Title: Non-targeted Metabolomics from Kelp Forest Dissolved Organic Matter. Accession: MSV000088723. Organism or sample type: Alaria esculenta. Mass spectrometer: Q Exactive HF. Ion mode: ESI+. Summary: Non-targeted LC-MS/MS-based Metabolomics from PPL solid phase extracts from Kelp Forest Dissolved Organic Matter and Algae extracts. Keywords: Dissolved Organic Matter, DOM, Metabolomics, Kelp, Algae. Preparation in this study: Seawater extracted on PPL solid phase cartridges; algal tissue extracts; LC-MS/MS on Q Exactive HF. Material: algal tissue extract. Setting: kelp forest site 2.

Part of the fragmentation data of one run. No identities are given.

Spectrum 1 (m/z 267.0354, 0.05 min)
{"peaks": [[73.0474,100],[75.0267,4],[91.0578,91],[211.0271,7],[225.0430,6],[227.0227,11],[229.0014,36],[240.9474,3],[247.0113,5],[248.9892,4],[250.9699,3],[251.0043,6],[252.9834,27],[265.0198,23],[267.0353,20]]}

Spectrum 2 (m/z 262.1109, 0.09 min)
{"peaks": [[73.0474,43],[91.0579,44],[177.1070,4],[197.7806,3],[217.8793,16],[221.0850,7],[239.0950,100]]}

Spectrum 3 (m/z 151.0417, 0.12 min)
{"peaks": [[60.0838,32],[67.0545,33],[69.0581,42],[69.0706,29],[73.0471,38],[75.0440,32],[81.0701,71],[84.0816,26],[93.0547,43],[95.0494,36],[95.0856,95],[100.9358,75],[105.0702,42],[109.0647,64],[109.1013,54],[123.0800,48],[135.0104,33],[151.0409,100]]}

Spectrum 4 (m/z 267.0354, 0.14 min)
{"peaks": [[73.0474,100],[91.0579,90],[114.0735,4],[211.0274,7],[225.0427,6],[227.0223,12],[229.0016,37],[247.0126,6],[248.9875,5],[251.0034,7],[252.9831,29],[265.0198,20],[267.0352,20]]}

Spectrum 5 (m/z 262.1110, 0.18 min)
{"peaks": [[53.0649,3],[73.0474,44],[75.0829,3],[91.0579,42],[207.2243,4],[208.1399,4],[217.8711,13],[221.0843,10],[226.2661,3],[239.0951,100],[255.9513,3]]}

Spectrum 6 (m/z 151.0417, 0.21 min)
{"peaks": [[55.8992,23],[73.0470,42],[75.0261,27],[75.0443,38],[77.0236,23],[79.0544,27],[80.0891,25],[81.0706,58],[93.0548,40],[95.0858,75],[100.9361,38],[105.0703,56],[109.0654,51],[123.0808,70],[151.0409,100]]}

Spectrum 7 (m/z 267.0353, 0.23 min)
{"peaks": [[73.0474,100],[75.0273,3],[91.0578,96],[114.0743,4],[211.0263,7],[225.0420,7],[227.0222,12],[229.0015,38],[240.9468,4],[247.0127,6],[248.9894,4],[251.0048,8],[252.9831,29],[265.0195,23],[267.0348,20]]}

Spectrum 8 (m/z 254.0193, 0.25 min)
{"peaks": [[73.0473,99],[74.0468,34],[91.0577,100],[92.0570,34],[137.8423,23],[220.9064,25],[221.0282,46],[226.0449,42],[229.0013,36],[230.0010,72],[252.0049,34]]}

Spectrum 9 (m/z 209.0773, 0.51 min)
{"peaks": [[140.0558,7],[158.0662,52],[162.9938,10],[168.0505,6],[176.0767,31],[186.0611,100],[204.0716,23],[209.0774,7]]}

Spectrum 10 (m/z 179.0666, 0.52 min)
{"peaks": [[115.0242,12],[133.0347,79],[138.0400,5],[151.0452,43],[156.0506,100],[174.0252,14],[174.0611,42],[179.0654,12]]}

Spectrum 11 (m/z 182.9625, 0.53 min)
{"peaks": [[98.9782,8],[116.9885,20],[126.9728,3],[134.9990,56],[144.9832,14],[153.0095,34],[160.0639,3],[162.9938,100],[172.9781,10]]}

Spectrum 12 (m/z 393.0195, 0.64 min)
{"peaks": [[69.0341,4],[97.0288,100],[164.9201,3],[194.9992,5],[237.0099,15],[393.0183,16]]}

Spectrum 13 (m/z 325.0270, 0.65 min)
{"peaks": [[80.9485,4],[82.9456,3],[97.0290,6],[124.9378,13],[142.9484,100],[205.0684,63],[234.9843,5],[245.0483,13],[305.0034,5]]}

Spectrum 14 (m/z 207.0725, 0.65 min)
{"peaks": [[60.0815,5],[61.0848,3],[62.9824,6],[80.9484,53],[85.0290,21],[86.0324,15],[87.0331,18],[88.0364,11],[90.9770,2],[105.0705,2],[109.0289,2],[109.0768,2],[133.1004,2],[147.0541,2],[147.0811,2],[148.0576,4],[207.0730,100]]}

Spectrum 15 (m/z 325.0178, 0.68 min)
{"peaks": [[124.9376,7],[142.9381,21],[142.9482,55],[182.8920,4],[205.0685,100],[245.0479,6]]}

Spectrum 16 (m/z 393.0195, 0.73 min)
{"peaks": [[97.0288,100],[194.9995,6],[219.0758,4],[237.0103,17],[393.0183,17]]}

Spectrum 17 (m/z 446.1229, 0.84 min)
{"peaks": [[84.0451,6],[155.0162,100],[182.0273,8],[208.0429,5],[228.0339,11],[237.0219,8],[254.0485,7],[271.0754,5],[300.0543,10],[317.0798,16],[383.0922,4],[428.1138,4]]}

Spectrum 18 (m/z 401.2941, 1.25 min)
{"peaks": [[70.0234,3],[74.0970,100],[78.0587,3],[111.8630,4],[147.1858,4],[183.1624,15],[303.3322,4]]}

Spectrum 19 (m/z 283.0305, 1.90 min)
{"peaks": [[89.0601,37],[109.9705,7],[266.9986,13],[268.9775,100]]}

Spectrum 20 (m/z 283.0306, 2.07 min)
{"peaks": [[89.0599,40],[163.9273,7],[219.9658,12],[266.9991,16],[268.9783,100]]}

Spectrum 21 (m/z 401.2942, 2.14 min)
{"peaks": [[74.0971,100],[183.1620,11],[218.2137,24],[303.3162,8]]}

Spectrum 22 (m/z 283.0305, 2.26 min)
{"peaks": [[89.0603,53],[170.9380,9],[266.9985,14],[268.9781,100]]}

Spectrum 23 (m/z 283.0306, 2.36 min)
{"peaks": [[60.2322,8],[64.3552,9],[74.8123,9],[89.0599,30],[103.2904,8],[120.7672,8],[153.2744,9],[160.5818,10],[224.3098,8],[266.9976,15],[268.9778,100]]}

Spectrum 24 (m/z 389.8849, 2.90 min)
{"peaks": [[90.8779,5],[91.0547,10],[125.8807,6],[217.9599,7],[245.9538,100],[372.8578,61]]}

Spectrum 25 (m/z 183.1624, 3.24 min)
{"peaks": [[56.9428,4],[57.0024,4],[57.0708,4],[69.0343,6],[72.9378,13],[74.0970,100],[90.9485,5],[97.9693,4],[113.9639,49],[123.0809,5],[131.9742,20],[132.9594,4],[137.0960,4],[141.9587,4],[153.9048,4],[155.9751,15],[159.9460,5],[159.9693,14]]}

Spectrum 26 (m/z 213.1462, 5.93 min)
{"peaks": [[83.9786,5],[88.0761,11],[213.1457,100]]}

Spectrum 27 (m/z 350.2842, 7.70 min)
{"peaks": [[79.0549,4],[81.0705,5],[84.0809,5],[91.0544,6],[93.0699,7],[105.0699,8],[107.0857,8],[131.0855,4],[136.1118,5],[145.1015,4],[150.1280,4],[162.1275,11],[174.1271,7],[190.1584,5],[202.1585,7],[242.1902,10],[308.2365,8],[350.2844,100]]}

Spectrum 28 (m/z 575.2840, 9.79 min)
{"peaks": [[67.0403,5],[106.0078,4],[142.9386,5],[189.8931,5],[217.2603,7],[303.3347,7],[455.3326,15],[495.3225,6],[540.4622,5],[575.2836,100]]}

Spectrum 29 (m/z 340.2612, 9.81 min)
{"peaks": [[57.0706,11],[74.0971,100],[98.9846,43],[155.0465,4]]}

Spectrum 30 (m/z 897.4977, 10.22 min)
{"peaks": [[73.0291,5],[79.0547,6],[81.0702,7],[105.0708,6],[184.0737,7],[215.1777,6],[549.2630,21],[563.2809,20],[575.2799,9],[589.2968,14],[897.4961,100]]}

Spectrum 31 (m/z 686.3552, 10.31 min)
{"peaks": [[241.1338,3],[243.1129,11],[295.1078,4],[493.2250,4],[507.2406,4],[535.2343,24],[553.2448,100],[581.2398,16],[613.2654,6]]}

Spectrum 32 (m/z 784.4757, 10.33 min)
{"peaks": [[60.0815,4],[71.0735,3],[86.0970,40],[125.0001,8],[137.0599,7],[146.9820,6],[184.0734,100],[185.0770,12],[186.0778,5],[277.1795,3],[317.1723,8],[335.1827,6],[351.2166,4],[373.1984,10],[601.4073,81],[725.4000,17]]}

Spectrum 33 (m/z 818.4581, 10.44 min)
{"peaks": [[81.0703,5],[86.0972,17],[119.0864,4],[120.9662,8],[124.9994,5],[137.0602,10],[146.9819,8],[184.0733,61],[218.9796,7],[317.1712,8],[335.1820,10],[351.2166,5],[373.1996,14],[659.4254,5],[677.4390,100],[695.4507,13],[775.4117,9],[818.4495,5]]}

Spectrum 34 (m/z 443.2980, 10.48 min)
{"peaks": [[63.0936,4],[74.0971,6],[152.9824,3],[247.0963,3],[303.3168,5],[385.2938,13],[443.2964,100]]}

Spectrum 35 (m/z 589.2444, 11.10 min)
{"peaks": [[442.2153,3],[456.2384,2],[457.2385,20],[458.2455,3],[470.2099,2],[483.2201,8],[484.2331,7],[485.2338,21],[486.2437,8],[487.2134,2],[489.2286,2],[498.2050,5],[501.2288,4],[502.2362,4],[513.2283,30],[529.2231,13],[545.2548,15],[589.2438,100]]}

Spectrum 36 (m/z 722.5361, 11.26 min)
{"peaks": [[54.9795,6],[57.0065,5],[57.0706,9],[74.0970,100],[99.1322,5],[217.9007,28],[236.1492,14],[259.0856,5]]}

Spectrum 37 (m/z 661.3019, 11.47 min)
{"peaks": [[69.0707,4],[74.0970,28],[112.9014,4],[216.7514,26],[303.3092,5],[303.3425,6],[359.1862,4],[457.2029,5],[513.1920,4],[529.1884,4],[529.2919,4],[557.2871,10],[585.2840,7],[589.2084,11],[601.2786,7],[617.3095,8],[661.3012,100]]}

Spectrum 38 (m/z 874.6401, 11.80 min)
{"peaks": [[74.0970,100],[534.2576,8],[535.2607,13],[536.2650,6],[594.2755,9],[595.2813,14],[596.2842,7]]}

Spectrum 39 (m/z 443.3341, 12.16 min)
{"peaks": [[174.8743,3],[185.0300,12],[293.9940,3],[310.0325,3],[317.6547,3],[364.3902,3],[428.1654,3],[443.3362,100]]}

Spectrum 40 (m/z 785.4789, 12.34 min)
{"peaks": [[62.9824,20],[104.9927,20],[116.9925,9],[120.9873,3],[132.9875,4],[159.0033,3],[160.9822,12],[184.0736,4],[202.9933,4],[221.0035,6],[273.1801,11],[279.0455,13],[325.2116,10],[505.2381,34],[539.2595,5],[557.2700,43],[767.4726,5],[785.4785,100]]}

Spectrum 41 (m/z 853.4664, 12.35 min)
{"peaks": [[62.9824,13],[74.0971,4],[104.9926,14],[116.9925,6],[120.9870,3],[160.0123,3],[160.9829,8],[202.9930,3],[221.0022,4],[273.1799,10],[279.0453,11],[303.3256,8],[325.2112,10],[505.2379,21],[539.2565,3],[557.2697,27],[785.4794,100]]}

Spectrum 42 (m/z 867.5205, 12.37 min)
{"peaks": [[74.0968,8],[81.0709,7],[85.8629,6],[303.3361,12],[451.9144,6],[497.3076,25],[543.2925,16],[689.4868,7],[799.5326,100]]}

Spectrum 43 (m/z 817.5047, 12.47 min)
{"peaks": [[61.0291,5],[73.0291,4],[81.0704,4],[85.0290,5],[91.0394,4],[95.0859,3],[97.0288,3],[469.2773,15],[521.3086,26],[749.5175,100]]}

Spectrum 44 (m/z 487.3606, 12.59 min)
{"peaks": [[74.0970,11],[74.9955,3],[178.1570,3],[303.3307,13],[487.3615,100]]}

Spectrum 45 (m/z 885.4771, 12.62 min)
{"peaks": [[198.9650,5],[228.9758,3],[270.9857,20],[286.9811,3],[288.9967,6],[301.2110,4],[329.0276,34],[347.1955,10],[583.2522,66],[629.2367,28],[885.4767,100]]}

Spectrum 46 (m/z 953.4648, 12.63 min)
{"peaks": [[198.9635,3],[270.9863,16],[329.0274,26],[347.1949,9],[583.2524,59],[629.2362,25],[885.4764,100]]}

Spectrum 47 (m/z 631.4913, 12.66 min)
{"peaks": [[133.9055,4],[144.1553,4],[303.3236,10],[313.2746,7],[319.2260,12],[375.2512,16],[423.6799,4],[469.4103,4],[631.4907,100]]}

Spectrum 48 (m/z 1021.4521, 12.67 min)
{"peaks": [[148.9256,9],[270.9852,13],[288.9956,5],[303.3118,4],[303.3450,4],[304.9538,3],[329.0271,20],[345.0221,8],[347.1964,8],[583.2526,52],[629.2385,21],[885.4778,100],[914.5720,5]]}

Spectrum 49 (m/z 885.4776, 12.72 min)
{"peaks": [[62.9823,2],[182.9703,2],[198.9648,5],[228.9750,3],[270.9857,24],[286.9803,4],[288.9970,5],[301.2117,5],[329.0277,37],[347.1959,11],[583.2523,71],[629.2358,28],[885.4764,100]]}

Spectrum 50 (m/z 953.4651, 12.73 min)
{"peaks": [[270.9854,15],[301.2103,3],[329.0278,25],[347.1953,7],[583.2526,50],[629.2369,24],[885.4764,100]]}

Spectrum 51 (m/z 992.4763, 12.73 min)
{"peaks": [[74.0968,3],[148.9258,12],[198.9644,4],[232.9480,4],[260.8078,3],[270.9864,16],[329.0280,15],[345.0231,12],[347.1945,6],[563.7714,3],[583.2521,44],[629.2357,18],[777.5237,3],[885.4773,100]]}

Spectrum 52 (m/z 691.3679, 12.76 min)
{"peaks": [[74.0970,4],[123.0451,3],[179.1442,3],[291.3061,4],[303.3215,12],[377.8789,3],[571.4205,18],[691.3668,100]]}

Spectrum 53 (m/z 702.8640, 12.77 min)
{"peaks": [[90.9772,61],[110.9026,4],[122.8808,4],[158.9642,53],[160.1020,4],[226.9514,100],[303.3111,6],[303.3430,7]]}

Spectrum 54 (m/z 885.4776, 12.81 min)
{"peaks": [[198.9652,5],[228.9754,3],[270.9859,24],[286.9794,3],[288.9969,5],[301.2119,4],[329.0277,34],[347.1954,10],[583.2524,75],[629.2371,33],[885.4769,100]]}

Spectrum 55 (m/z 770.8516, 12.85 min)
{"peaks": [[64.9790,6],[90.9772,60],[113.0469,5],[131.1536,5],[158.9642,62],[183.1087,5],[184.0732,13],[226.9516,100],[245.0696,5],[303.3123,7],[303.3465,8],[351.1124,5],[362.9254,10],[367.9077,5],[371.1622,7],[533.2226,6]]}

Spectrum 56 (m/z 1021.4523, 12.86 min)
{"peaks": [[148.9257,6],[270.9861,14],[288.9956,4],[301.2097,3],[303.3412,4],[329.0278,17],[345.0217,8],[347.1953,5],[583.2525,39],[629.2383,21],[885.4760,100]]}

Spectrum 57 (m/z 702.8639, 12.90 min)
{"peaks": [[89.0599,4],[90.9771,64],[158.9641,56],[226.9514,100],[303.3099,7],[303.3502,6],[362.9276,5],[676.0884,4]]}

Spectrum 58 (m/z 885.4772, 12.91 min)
{"peaks": [[182.9688,2],[198.9648,5],[270.9855,21],[286.9813,3],[288.9963,5],[301.2119,4],[329.0275,35],[347.1953,10],[583.2520,71],[629.2365,29],[885.4763,100]]}

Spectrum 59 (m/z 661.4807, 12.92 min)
{"peaks": [[67.0548,4],[69.0702,4],[81.0702,4],[91.0026,3],[325.2133,10],[337.2746,12],[661.4794,100]]}

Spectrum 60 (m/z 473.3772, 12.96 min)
{"peaks": [[57.0707,6],[74.0970,100],[303.3325,18]]}

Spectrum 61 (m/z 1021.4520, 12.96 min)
{"peaks": [[148.9253,7],[232.9462,4],[270.9865,13],[303.3284,5],[329.0281,19],[345.0223,7],[347.1948,4],[583.2524,48],[629.2365,18],[885.2816,4],[885.4772,100]]}

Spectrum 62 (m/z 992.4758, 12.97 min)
{"peaks": [[148.9255,7],[201.0239,4],[261.9111,4],[270.9861,16],[329.0302,19],[345.0212,15],[347.1941,5],[583.2518,48],[600.4255,4],[629.2330,22],[885.4763,100]]}

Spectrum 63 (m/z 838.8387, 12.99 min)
{"peaks": [[74.0970,9],[90.9771,45],[156.0738,5],[158.9641,49],[187.0576,4],[226.9514,100],[294.9379,8],[316.7616,5],[362.9254,24],[430.9152,6]]}

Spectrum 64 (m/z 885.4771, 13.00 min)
{"peaks": [[62.9823,2],[182.9704,2],[198.9643,5],[228.9762,2],[270.9857,24],[286.9802,3],[288.9960,7],[301.2121,5],[329.0276,40],[347.1954,11],[583.2521,74],[629.2365,30],[885.4766,100]]}

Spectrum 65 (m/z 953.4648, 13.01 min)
{"peaks": [[270.9860,12],[288.9971,3],[329.0277,22],[347.1954,6],[583.2516,49],[629.2359,19],[885.4763,100]]}

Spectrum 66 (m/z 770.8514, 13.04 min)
{"peaks": [[74.0972,4],[89.8990,3],[90.9771,60],[158.9641,55],[184.0736,9],[226.9516,100],[303.3441,8],[307.3367,4],[362.9264,9]]}

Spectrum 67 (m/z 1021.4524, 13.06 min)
{"peaks": [[148.9258,6],[270.9865,11],[288.9958,4],[303.3121,4],[329.0282,21],[345.0215,6],[347.1956,6],[583.2515,52],[629.2335,17],[885.2808,5],[885.4761,100]]}

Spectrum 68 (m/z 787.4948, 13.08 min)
{"peaks": [[62.9824,24],[78.9253,6],[104.9926,20],[116.9924,9],[120.9871,6],[160.9816,13],[221.0045,6],[273.1797,10],[279.0442,15],[303.3343,14],[327.2253,7],[505.2368,28],[559.2838,43],[561.4516,6],[592.7958,5],[654.6615,5],[682.7363,5],[787.4894,100]]}

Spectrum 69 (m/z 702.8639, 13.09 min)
{"peaks": [[89.0603,4],[90.9771,67],[158.9642,65],[226.9516,100],[303.3226,7],[362.9258,5]]}

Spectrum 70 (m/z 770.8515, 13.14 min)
{"peaks": [[90.9772,58],[158.9643,59],[184.0735,8],[226.9514,100],[294.9398,4],[303.3460,5],[362.9271,11]]}

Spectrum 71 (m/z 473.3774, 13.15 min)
{"peaks": [[74.0971,100],[218.1950,26],[223.1446,7],[303.3361,10]]}

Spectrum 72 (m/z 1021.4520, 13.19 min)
{"peaks": [[148.9254,7],[198.9639,4],[216.9744,20],[270.9839,8],[303.3318,6],[329.0273,16],[345.0229,7],[347.1938,6],[353.3885,3],[363.3318,3],[583.2523,50],[629.2353,25],[816.1694,3],[885.2816,4],[885.4760,100],[974.6053,4]]}

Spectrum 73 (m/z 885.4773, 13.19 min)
{"peaks": [[168.9541,2],[198.9647,4],[228.9768,3],[270.9860,22],[286.9818,4],[288.9965,5],[301.2128,4],[303.3145,3],[329.0277,30],[347.1954,10],[481.3127,2],[583.2523,64],[583.3594,2],[629.2369,29],[885.4765,100]]}

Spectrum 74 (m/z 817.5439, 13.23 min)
{"peaks": [[74.0975,4],[86.0972,4],[300.0583,4],[339.2849,4],[371.1630,6],[535.2864,31],[537.2980,17],[641.5118,9],[749.5696,15],[817.5429,100]]}
